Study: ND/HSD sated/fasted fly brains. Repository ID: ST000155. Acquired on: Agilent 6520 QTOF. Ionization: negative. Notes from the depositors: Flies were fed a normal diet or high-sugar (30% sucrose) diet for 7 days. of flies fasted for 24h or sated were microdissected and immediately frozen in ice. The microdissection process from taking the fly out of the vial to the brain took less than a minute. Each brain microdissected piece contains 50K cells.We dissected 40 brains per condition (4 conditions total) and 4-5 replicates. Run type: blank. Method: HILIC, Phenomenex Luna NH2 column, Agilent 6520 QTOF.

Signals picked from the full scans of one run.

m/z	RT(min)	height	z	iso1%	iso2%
248.873	13.77	8.4e2	-	-	-
337.898	13.77	6.3e2	-	-	-
121.029	13.79	8.0e2	-	-	-
335.904	13.79	5.4e2	-	-	-
285.045	13.79	5.2e2	-	-	-
285.097	13.82	6.3e2	-	-	-
192.951	13.84	7.6e2	-	-	-
212.914	13.84	7.3e2	-	-	-
274.879	13.84	7.2e2	-	-	-
330.903	13.86	7.7e2	-	-	-
312.898	13.86	7.3e2	-	-	-
156.988	13.89	1.1e3	-	-	-
881.026	13.89	5.2e2	-	-	-
366.882	13.91	9.4e2	-	-	-
208.068	13.91	6.8e2	-	-	-
268.897	13.91	5.8e2	-	-	-
214.917	13.92	1.1e3	-	-	-
230.915	13.92	6.6e2	-	-	-
365.887	13.92	5.2e2	-	-	-
294.892	13.94	7.5e2	-	-	-
150.941	13.94	5.9e2	-	-	-
254.905	13.96	7.4e2	-	-	-
150.944	13.96	6.1e2	-	-	-
248.869	13.97	5.7e2	-	-	-
212.911	14.01	6.7e2	-	-	-
325.018	14.02	1.2e3	-	-	-
176.928	14.02	7.1e2	-	-	-
235.181	14.02	5.8e2	-	-	-
339.033	14.02	5.4e2	-	-	-
196.902	14.04	9.0e2	-	-	-
253.019	14.04	6.8e2	-	-	-
335.898	14.04	5.5e2	-	-	-
283.266	14.06	7.3e2	-	-	-
174.058	14.07	5.8e2	-	-	-
176.045	14.09	1.1e3	-	-	-
204.913	14.11	8.6e2	-	-	-
176.928	14.11	6.7e2	-	-	-
396.862	14.11	5.7e2	-	-	-
177.041	14.12	7.0e2	-	-	-
199.170	14.12	6.3e2	-	-	-
254.900	14.12	5.2e2	-	-	-
249.029	14.14	9.7e2	-	-	-
442.870	14.14	5.3e2	-	-	-
143.107	14.16	1.2e3	-	-	-
285.045	14.16	6.1e2	-	-	-
274.883	14.17	5.3e2	-	-	-
283.264	14.19	9.9e2	-	-	-
208.070	14.19	6.3e2	-	-	-
192.952	14.21	8.7e2	-	-	-
312.903	14.21	7.4e2	-	-	-
272.877	14.21	6.4e2	-	-	-
285.099	14.22	8.0e2	-	-	-
193.053	14.22	7.3e2	-	-	-
794.010	14.22	5.3e2	-	-	-
214.913	14.24	1.0e3	-	-	-
253.017	14.27	6.4e2	-	-	-
327.013	14.29	6.2e2	-	-	-
272.881	14.29	6.0e2	-	-	-
1034.995	14.31	7.8e2	-	-	-
212.910	14.32	9.0e2	-	-	-
274.879	14.32	8.6e2	-	-	-
196.901	14.34	1.1e3	-	-	-
192.955	14.34	8.1e2	-	-	-
98.952	14.36	7.4e2	-	-	-
230.913	14.36	5.4e2	-	-	-
330.900	14.37	8.3e2	-	-	-
150.942	14.37	6.5e2	-	-	-
235.177	14.39	7.4e2	-	-	-
220.886	14.41	8.0e2	-	-	-
188.903	14.44	6.9e2	-	-	-
254.906	14.46	6.2e2	-	-	-
196.904	14.47	7.7e2	-	-	-
137.935	14.47	5.9e2	-	-	-
233.044	14.47	5.6e2	-	-	-
274.881	14.49	7.5e2	-	-	-
257.924	14.49	6.4e2	-	-	-
268.902	14.49	5.5e2	-	-	-
287.911	14.51	1.1e3	-	-	-
294.890	14.51	9.8e2	-	-	-
339.030	14.51	5.9e2	-	-	-
176.928	14.52	7.9e2	-	-	-
354.852	14.54	6.4e2	-	-	-
983.995	14.56	7.7e2	-	-	-
365.886	14.56	6.2e2	-	-	-
691.976	14.59	1.1e3	-	-	-
188.901	14.59	1.1e3	-	-	-
249.029	14.59	9.1e2	-	-	-
156.987	14.61	1.0e3	-	-	-
254.959	14.61	8.0e2	-	-	-
352.853	14.62	1.0e3	-	-	-
248.873	14.62	6.9e2	-	-	-
272.880	14.62	6.3e2	-	-	-
807.988	14.62	6.2e2	-	-	-
285.047	14.62	5.9e2	-	-	-
308.837	14.62	5.3e2	-	-	-
311.903	14.64	6.1e2	-	-	-
192.951	14.66	7.9e2	-	-	-
274.883	14.67	8.8e2	-	-	-
257.921	14.67	6.0e2	-	-	-
150.943	14.69	6.5e2	-	-	-
